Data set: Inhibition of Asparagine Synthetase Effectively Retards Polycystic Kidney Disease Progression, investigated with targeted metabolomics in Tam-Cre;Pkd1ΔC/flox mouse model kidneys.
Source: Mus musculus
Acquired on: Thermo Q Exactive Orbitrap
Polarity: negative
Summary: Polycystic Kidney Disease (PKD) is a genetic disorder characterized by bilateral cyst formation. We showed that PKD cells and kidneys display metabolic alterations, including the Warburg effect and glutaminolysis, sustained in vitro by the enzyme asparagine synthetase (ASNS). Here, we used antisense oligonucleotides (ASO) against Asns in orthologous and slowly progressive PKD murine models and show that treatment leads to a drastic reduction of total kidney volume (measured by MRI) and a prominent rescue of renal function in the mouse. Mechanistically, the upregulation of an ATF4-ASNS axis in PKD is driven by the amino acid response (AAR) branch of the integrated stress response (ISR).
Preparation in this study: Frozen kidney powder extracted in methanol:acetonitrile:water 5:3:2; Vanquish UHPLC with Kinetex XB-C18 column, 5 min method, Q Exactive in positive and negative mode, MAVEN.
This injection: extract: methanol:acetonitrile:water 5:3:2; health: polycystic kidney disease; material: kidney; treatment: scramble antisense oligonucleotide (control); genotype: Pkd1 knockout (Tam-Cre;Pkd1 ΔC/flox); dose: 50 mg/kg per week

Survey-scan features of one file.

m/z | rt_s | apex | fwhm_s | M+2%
305.176 | 125 | 1.4e5 | 2 | -
226.181 | 125 | 1.2e5 | 1 | -
97.328 | 125 | 1.0e5 | 1 | -
93.824 | 125 | 6.5e4 | 2 | -
634.372 | 125 | 6.3e4 | 2 | -
273.098 | 125 | 6.3e4 | 8 | -
224.028 | 125 | 4.1e5 | 1 | -
389.292 | 125 | 2.6e5 | 6 | -
787.532 | 125 | 1.9e5 | 11 | -
341.270 | 125 | 1.0e5 | 1 | -
598.372 | 125 | 7.9e4 | 2 | -
545.264 | 125 | 6.7e4 | 3 | -
285.065 | 126 | 1.2e5 | 1 | -
773.533 | 126 | 7.2e4 | 11 | -
358.242 | 126 | 4.1e5 | 1 | -
283.192 | 126 | 2.7e5 | 2 | -
346.177 | 126 | 2.0e5 | 1 | -
463.289 | 126 | 9.2e4 | 2 | -
335.223 | 126 | 8.7e4 | 2 | -
378.301 | 126 | 7.8e4 | 5 | -
237.107 | 126 | 7.0e4 | 2 | -
436.283 | 126 | 7.0e4 | 6 | -
73.030 | 126 | 6.7e4 | 6 | -
865.580 | 126 | 6.4e4 | 6 | -
389.255 | 126 | 6.3e4 | 5 | -
193.123 | 126 | 6.9e5 | 1 | -
259.137 | 126 | 4.1e5 | 2 | -
640.292 | 126 | 3.4e5 | 4 | -
97.328 | 126 | 1.3e5 | 1 | -
245.121 | 126 | 1.3e5 | 1 | -
180.957 | 126 | 8.6e4 | 9 | -
351.217 | 126 | 8.2e4 | 5 | -
560.330 | 126 | 8.2e4 | 4 | -
464.314 | 126 | 8.1e4 | 1 | -
373.223 | 126 | 7.4e4 | 1 | -
361.010 | 126 | 6.7e4 | 7 | -
311.117 | 127 | 2.4e5 | 12 | -
403.252 | 127 | 1.8e5 | 12 | -
585.352 | 127 | 9.6e4 | 5 | -
371.226 | 127 | 7.0e4 | 12 | -
508.341 | 127 | 1.9e5 | 4 | -
177.092 | 127 | 1.2e5 | 1 | -
287.186 | 127 | 7.2e4 | 2 | -
251.165 | 127 | 6.4e4 | 3 | -
806.498 | 127 | 5.2e5 | 9 | -
395.244 | 127 | 2.9e5 | 1 | -
558.333 | 127 | 2.8e5 | 4 | -
638.367 | 127 | 2.2e5 | 4 | -
641.295 | 127 | 1.3e5 | 4 | -
315.197 | 127 | 1.1e5 | 1 | -
287.223 | 127 | 7.5e4 | 6 | -
384.258 | 127 | 3.1e5 | 1 | -
251.060 | 127 | 1.8e5 | 2 | -
837.548 | 127 | 1.0e5 | 10 | -
93.824 | 127 | 9.2e4 | 2 | -
343.107 | 127 | 7.2e4 | 2 | -
101.061 | 127 | 6.8e4 | 2 | -
86.025 | 127 | 6.6e4 | 2 | -
223.134 | 128 | 2.6e5 | 2 | -
195.139 | 128 | 2.0e5 | 2 | -
479.320 | 128 | 1.4e5 | 1 | -
832.513 | 128 | 1.3e5 | 8 | -
313.202 | 128 | 1.3e5 | 2 | -
384.176 | 128 | 9.2e4 | 3 | -
373.045 | 128 | 8.8e4 | 3 | -
372.139 | 128 | 7.4e4 | 1 | -
180.067 | 128 | 7.2e4 | 2 | -
406.307 | 128 | 6.3e4 | 4 | -
341.233 | 128 | 1.5e5 | 2 | -
243.160 | 128 | 1.3e5 | 2 | -
578.346 | 128 | 1.0e5 | 4 | -
509.327 | 128 | 1.0e5 | 1 | -
351.189 | 128 | 9.2e4 | 8 | -
392.292 | 128 | 7.0e4 | 4 | -
227.165 | 128 | 6.7e5 | 2 | -
357.123 | 128 | 4.8e5 | 12 | -
97.328 | 128 | 1.7e5 | 2 | -
421.263 | 128 | 1.6e5 | 10 | -
390.276 | 128 | 1.1e5 | 8 | -
399.239 | 128 | 1.1e5 | 2 | -
489.213 | 128 | 9.0e4 | 1 | -
325.079 | 128 | 1.7e5 | 1 | -
222.077 | 128 | 1.6e5 | 1 | -
299.223 | 128 | 1.4e5 | 3 | -
297.207 | 128 | 1.1e5 | 3 | -
249.150 | 128 | 9.6e4 | 1 | -
319.177 | 128 | 8.0e4 | 3 | -
314.242 | 128 | 7.0e4 | 1 | -
106.041 | 129 | 4.1e5 | 3 | -
434.266 | 129 | 2.5e5 | 1 | -
253.123 | 129 | 2.3e5 | 1 | -
420.250 | 129 | 1.7e5 | 1 | -
219.103 | 129 | 1.4e5 | 1 | -
421.156 | 129 | 1.3e5 | 1 | -
448.174 | 129 | 1.2e5 | 1 | -
359.262 | 129 | 9.8e4 | 12 | -
418.271 | 129 | 6.9e4 | 12 | -
470.287 | 129 | 6.5e4 | 4 | -
371.244 | 129 | 5.2e5 | 2 | -
443.196 | 129 | 4.5e5 | 12 | -
285.207 | 129 | 4.2e5 | 2 | -
158.127 | 129 | 4.1e5 | 1 | -
239.122 | 129 | 4.0e5 | 2 | -
169.123 | 129 | 3.1e5 | 3 | -
374.245 | 129 | 2.2e5 | 1 | -
207.139 | 129 | 1.5e5 | 2 | -
809.517 | 129 | 1.5e5 | 11 | -
442.329 | 129 | 1.3e5 | 1 | -
792.531 | 129 | 1.2e5 | 3 | -
285.083 | 129 | 6.4e4 | 5 | -
789.527 | 129 | 6.2e4 | 12 | -
459.202 | 129 | 7.4e5 | 1 | -
429.180 | 129 | 6.6e5 | 14 | -
371.138 | 129 | 5.4e5 | 12 | -
241.181 | 129 | 4.2e5 | 3 | -
446.170 | 129 | 4.2e5 | 8 | -
366.168 | 129 | 3.6e5 | 8 | -
351.217 | 129 | 1.5e5 | 4 | -
237.150 | 129 | 1.2e5 | 1 | -
741.527 | 129 | 7.4e4 | 1 | -
383.175 | 130 | 6.7e5 | 12 | -
839.487 | 130 | 4.0e5 | 1 | -
419.283 | 130 | 1.8e5 | 12 | -
327.181 | 130 | 1.4e5 | 2 | -
638.277 | 130 | 1.0e5 | 4 | -
299.165 | 130 | 1.0e5 | 1 | -
219.088 | 130 | 9.0e4 | 6 | -
371.066 | 130 | 7.9e4 | 2 | -
199.134 | 130 | 7.2e4 | 4 | -
185.155 | 130 | 6.5e4 | 4 | -
329.233 | 130 | 8.2e4 | 4 | -
321.063 | 130 | 2.0e5 | 1 | -
631.516 | 130 | 1.9e5 | 2 | -
412.171 | 130 | 1.9e5 | 10 | -
522.263 | 130 | 1.5e5 | 2 | -
565.396 | 130 | 8.7e4 | 1 | -
203.109 | 130 | 7.5e4 | 4 | -
242.184 | 130 | 6.3e4 | 6 | -
815.487 | 130 | 5.2e5 | 1 | -
566.346 | 130 | 4.9e5 | 4 | -
389.233 | 130 | 2.4e5 | 1 | -
312.255 | 130 | 2.0e5 | 2 | -
523.295 | 130 | 1.5e5 | 1 | -
307.078 | 130 | 1.0e5 | 1 | -
385.171 | 130 | 7.9e4 | 10 | -
427.201 | 130 | 7.3e4 | 8 | -
96.168 | 131 | 2.8e5 | 1 | -
353.207 | 131 | 2.4e5 | 10 | -
253.181 | 131 | 2.0e5 | 2 | -
293.176 | 131 | 1.4e5 | 1 | -
96.279 | 131 | 1.4e5 | 1 | -
498.262 | 131 | 1.0e5 | 3 | -
965.427 | 131 | 8.4e4 | 1 | -
127.040 | 131 | 7.0e4 | 2 | -
194.082 | 131 | 6.0e5 | 1 | -
412.173 | 131 | 2.2e5 | 5 | -
297.171 | 131 | 2.1e5 | 1 | -
652.383 | 131 | 1.2e5 | 5 | -
430.182 | 131 | 1.2e5 | 9 | -
593.390 | 131 | 1.1e5 | 5 | -
512.240 | 131 | 1.0e5 | 1 | -
136.863 | 131 | 8.9e4 | 6 | -
430.183 | 131 | 9.5e4 | 3 | -
201.077 | 131 | 8.3e4 | 8 | -
261.985 | 131 | 7.3e4 | 8 | -
155.071 | 131 | 6.5e4 | 5 | -
403.325 | 131 | 4.5e5 | 14 | -
481.313 | 131 | 3.5e5 | 3 | -
357.247 | 131 | 2.3e5 | 11 | -
413.166 | 131 | 1.9e5 | 7 | -
343.267 | 131 | 1.7e5 | 8 | -
339.236 | 131 | 1.7e5 | 7 | -
521.397 | 131 | 1.6e5 | 7 | -
687.578 | 131 | 1.4e5 | 8 | -
267.197 | 131 | 1.2e5 | 5 | -
207.106 | 131 | 1.2e5 | 9 | -
160.038 | 131 | 1.2e5 | 5 | -
489.147 | 131 | 1.1e5 | 1 | -
503.163 | 131 | 1.1e5 | 10 | -
309.207 | 131 | 1.1e5 | 5 | -
378.301 | 131 | 1.0e5 | 13 | -
444.198 | 131 | 9.6e4 | 6 | -
393.313 | 131 | 9.4e4 | 18 | -
160.936 | 131 | 8.9e4 | 7 | -
427.190 | 131 | 8.0e4 | 4 | -
311.296 | 131 | 6.4e4 | 2 | -
791.487 | 132 | 6.4e5 | 2 | -
611.402 | 132 | 4.6e5 | 7 | -
183.139 | 132 | 2.6e5 | 3 | -
327.218 | 132 | 2.1e5 | 2 | -
421.299 | 132 | 2.0e5 | 11 | -
579.358 | 132 | 1.9e5 | 7 | -
408.269 | 132 | 1.6e5 | 4 | -
435.278 | 132 | 1.6e5 | 11 | -
612.386 | 132 | 1.1e5 | 5 | -
285.207 | 132 | 8.9e4 | 3 | -
501.220 | 132 | 8.7e4 | 4 | -
912.576 | 132 | 6.6e4 | 4 | -
345.283 | 132 | 6.4e4 | 5 | -
158.939 | 132 | 4.7e5 | 5 | -
91.022 | 132 | 3.8e5 | 2 | -
417.268 | 132 | 2.9e5 | 10 | -
525.435 | 132 | 2.6e5 | 1 | -
361.278 | 132 | 1.9e5 | 10 | -
779.590 | 132 | 1.6e5 | 6 | -
501.344 | 132 | 1.6e5 | 2 | -
343.229 | 132 | 1.3e5 | 2 | -
284.268 | 132 | 1.2e5 | 14 | -
97.041 | 132 | 9.3e4 | 2 | -
343.249 | 132 | 8.5e4 | 2 | -
392.291 | 132 | 8.3e4 | 2 | -
91.305 | 132 | 7.8e4 | 5 | -
331.140 | 132 | 6.5e4 | 2 | -
403.289 | 132 | 7.8e5 | 14 | 16
352.202 | 132 | 6.2e5 | 11 | -
426.877 | 132 | 4.6e5 | 1 | -
389.273 | 132 | 4.6e5 | 13 | -
257.212 | 132 | 4.2e5 | 2 | -
311.223 | 132 | 3.5e5 | 2 | -
509.261 | 132 | 2.8e5 | 8 | -
427.182 | 132 | 2.3e5 | 7 | -
476.876 | 132 | 2.2e5 | 1 | -
521.387 | 132 | 1.8e5 | 5 | -
457.212 | 132 | 1.6e5 | 2 | -
653.358 | 132 | 1.6e5 | 5 | -
253.145 | 132 | 1.4e5 | 1 | -
472.882 | 132 | 1.4e5 | 1 | -
93.824 | 132 | 1.1e5 | 3 | -
384.178 | 132 | 1.1e5 | 2 | -
461.349 | 132 | 1.0e5 | 8 | -
373.278 | 132 | 1.0e5 | 4 | -
492.889 | 132 | 9.9e4 | 1 | -
455.276 | 132 | 9.8e4 | 4 | -
677.449 | 132 | 8.7e4 | 14 | -
585.528 | 132 | 8.0e4 | 5 | -
289.166 | 132 | 7.5e4 | 2 | -
377.299 | 133 | 7.5e5 | 14 | -
428.874 | 133 | 6.9e5 | 1 | -
430.871 | 133 | 5.9e5 | 1 | -
225.150 | 133 | 3.2e5 | 2 | -
474.879 | 133 | 2.8e5 | 2 | -
405.304 | 133 | 2.8e5 | 7 | -
432.868 | 133 | 2.8e5 | 1 | -
381.195 | 133 | 2.5e5 | 7 | -
488.895 | 133 | 2.4e5 | 1 | -
318.905 | 133 | 2.2e5 | 1 | -
490.892 | 133 | 1.9e5 | 1 | -
486.898 | 133 | 1.5e5 | 1 | -
316.908 | 133 | 1.4e5 | 1 | -
452.295 | 133 | 9.5e4 | 8 | -
431.177 | 133 | 9.3e4 | 3 | -
889.579 | 133 | 9.0e4 | 2 | -
241.217 | 133 | 8.6e4 | 9 | -
389.322 | 133 | 5.7e5 | 8 | -
315.254 | 133 | 4.1e5 | 1 | -
269.212 | 133 | 4.0e5 | 2 | -
612.403 | 133 | 2.1e5 | 5 | -
93.021 | 133 | 1.6e5 | 39 | -
407.283 | 133 | 1.5e5 | 8 | -
363.185 | 133 | 1.3e5 | 14 | -
421.148 | 133 | 1.3e5 | 12 | -
385.260 | 133 | 9.3e4 | 4 | -
90.834 | 133 | 4.9e5 | 2 | -
426.187 | 133 | 3.6e5 | 6 | -
97.328 | 133 | 2.6e5 | 5 | -
378.294 | 133 | 2.4e5 | 14 | -
617.482 | 133 | 2.3e5 | 8 | -
90.946 | 133 | 2.1e5 | 2 | -
299.223 | 133 | 1.9e5 | 2 | -
917.427 | 133 | 1.7e5 | 2 | -
495.300 | 133 | 1.2e5 | 4 | -
547.422 | 133 | 1.0e5 | 8 | -
820.561 | 133 | 1.0e5 | 7 | -
367.168 | 133 | 9.1e4 | 7 | -
587.471 | 133 | 4.5e5 | 1 | -
563.380 | 133 | 2.1e5 | 1 | -
354.203 | 133 | 1.2e5 | 3 | -
99.020 | 133 | 7.8e4 | 3 | -
243.124 | 133 | 6.9e4 | 4 | -
299.044 | 134 | 1.1e5 | 5 | -
127.040 | 134 | 1.1e5 | 2 | -
66.010 | 134 | 7.0e4 | 7 | -
126.965 | 134 | 6.8e5 | 46 | -
249.150 | 134 | 4.0e5 | 1 | -
322.216 | 134 | 3.6e5 | 1 | -
597.368 | 134 | 1.6e5 | 9 | -
134.047 | 134 | 1.5e5 | 10 | -
455.268 | 134 | 1.5e5 | 7 | -
136.863 | 134 | 1.4e5 | 1 | -
539.326 | 134 | 8.1e4 | 6 | -
473.385 | 134 | 5.3e5 | 27 | -
563.450 | 134 | 2.6e5 | 1 | -
739.511 | 134 | 2.6e5 | 13 | -
597.021 | 134 | 2.2e5 | 1 | -
838.560 | 134 | 2.1e5 | 6 | -
224.028 | 134 | 2.0e5 | 5 | -
150.009 | 134 | 1.5e5 | 5 | -
315.197 | 134 | 1.4e5 | 1 | -
404.328 | 134 | 1.3e5 | 8 | -
298.047 | 134 | 1.3e5 | 5 | -
325.239 | 134 | 1.3e5 | 3 | -
338.270 | 134 | 1.2e5 | 2 | -
81.020 | 134 | 1.1e5 | 3 | -
819.550 | 134 | 8.3e4 | 9 | -
201.077 | 134 | 6.9e4 | 2 | -
407.265 | 134 | 7.2e5 | 21 | -
387.097 | 134 | 6.8e5 | 4 | 16
240.059 | 134 | 6.3e5 | 4 | -
786.529 | 134 | 5.6e5 | 6 | -
611.037 | 134 | 5.0e5 | 1 | -
241.056 | 134 | 3.6e5 | 4 | -
88.167 | 134 | 3.0e5 | 2 | -
592.364 | 134 | 1.8e5 | 3 | -
88.279 | 134 | 1.4e5 | 2 | -
744.194 | 134 | 1.3e5 | 5 | -
713.494 | 134 | 1.2e5 | 8 | -
772.529 | 134 | 1.2e5 | 6 | -
536.406 | 134 | 1.1e5 | 9 | -
93.725 | 134 | 1.0e5 | 1 | -
864.575 | 134 | 8.0e4 | 19 | -
373.045 | 134 | 7.3e4 | 1 | -
125.900 | 134 | 6.9e4 | 3 | -
132.868 | 135 | 7.9e5 | 2 | -
723.516 | 135 | 6.9e5 | 6 | -
645.531 | 135 | 4.0e5 | 2 | -
808.514 | 135 | 2.9e5 | 5 | -
97.328 | 135 | 2.8e5 | 12 | -
855.503 | 135 | 2.5e5 | 2 | -
269.118 | 135 | 2.0e5 | 1 | -
90.059 | 135 | 1.6e5 | 5 | -
225.062 | 135 | 1.5e5 | 4 | -
875.493 | 135 | 1.4e5 | 4 | -
789.527 | 135 | 1.3e5 | 4 | -
137.892 | 135 | 1.3e5 | 2 | -
227.015 | 135 | 1.1e5 | 2 | -
712.487 | 135 | 1.1e5 | 4 | -
855.319 | 135 | 9.8e4 | 1 | -
134.865 | 135 | 4.8e5 | 41 | -
243.197 | 135 | 4.0e5 | 2 | -
763.511 | 135 | 3.4e5 | 3 | -
788.544 | 135 | 3.3e5 | 6 | -
454.275 | 135 | 3.3e5 | 15 | -
740.524 | 135 | 3.1e5 | 4 | -
419.152 | 135 | 2.8e5 | 16 | -
579.412 | 135 | 2.7e5 | 1 | -
388.155 | 135 | 2.2e5 | 2 | -
136.863 | 135 | 2.0e5 | 1 | -
537.310 | 135 | 1.9e5 | 1 | -
725.493 | 135 | 1.7e5 | 5 | -
786.508 | 135 | 1.5e5 | 6 | -
225.025 | 135 | 1.2e5 | 5 | -
618.485 | 135 | 1.1e5 | 16 | -
241.072 | 135 | 1.0e5 | 5 | -
587.339 | 135 | 9.1e4 | 2 | -
168.989 | 135 | 7.0e4 | 5 | -
745.494 | 135 | 1.2e5 | 3 | -
469.292 | 135 | 1.2e5 | 7 | -
330.292 | 135 | 1.2e5 | 2 | -
745.192 | 135 | 1.1e5 | 4 | -
112.988 | 135 | 8.9e4 | 3 | -
743.194 | 135 | 2.2e5 | 4 | -
316.075 | 135 | 1.5e5 | 5 | -
131.035 | 135 | 1.2e5 | 3 | -
98.025 | 135 | 1.1e5 | 3 | -
611.329 | 135 | 8.1e4 | 7 | -
302.234 | 136 | 4.0e5 | 1 | -
297.280 | 136 | 1.8e5 | 6 | -
293.212 | 136 | 1.1e5 | 2 | -
224.031 | 136 | 9.8e4 | 2 | -
217.072 | 136 | 8.4e4 | 5 | -
283.228 | 136 | 7.3e4 | 2 | -
426.188 | 136 | 3.5e5 | 12 | -
240.063 | 136 | 2.4e5 | 4 | -
325.079 | 136 | 2.0e5 | 1 | -
760.513 | 136 | 1.3e5 | 4 | -
527.253 | 136 | 1.1e5 | 7 | -
122.976 | 136 | 1.0e5 | 2 | -
287.223 | 136 | 9.6e4 | 2 | -
390.276 | 136 | 8.9e4 | 3 | -
593.388 | 136 | 6.6e4 | 2 | -
295.228 | 136 | 4.8e5 | 2 | -
747.517 | 136 | 2.4e5 | 5 | -
723.980 | 136 | 1.4e5 | 6 | -
117.932 | 136 | 9.6e4 | 2 | -
93.824 | 136 | 9.3e4 | 8 | -
145.051 | 136 | 7.5e4 | 3 | -
85.501 | 137 | 6.9e5 | 1 | -
744.491 | 137 | 4.8e5 | 3 | -
327.254 | 137 | 3.7e5 | 1 | -
180.034 | 137 | 3.0e5 | 16 | -
85.612 | 137 | 2.9e5 | 1 | -
391.289 | 137 | 2.5e5 | 14 | -
136.863 | 137 | 2.4e5 | 2 | -
874.491 | 137 | 2.1e5 | 5 | -
425.364 | 137 | 1.7e5 | 2 | -
592.866 | 137 | 1.6e5 | 7 | -
724.519 | 137 | 1.6e5 | 5 | -
389.335 | 137 | 1.6e5 | 5 | -
534.354 | 137 | 1.5e5 | 5 | -
624.204 | 137 | 1.4e5 | 3 | -
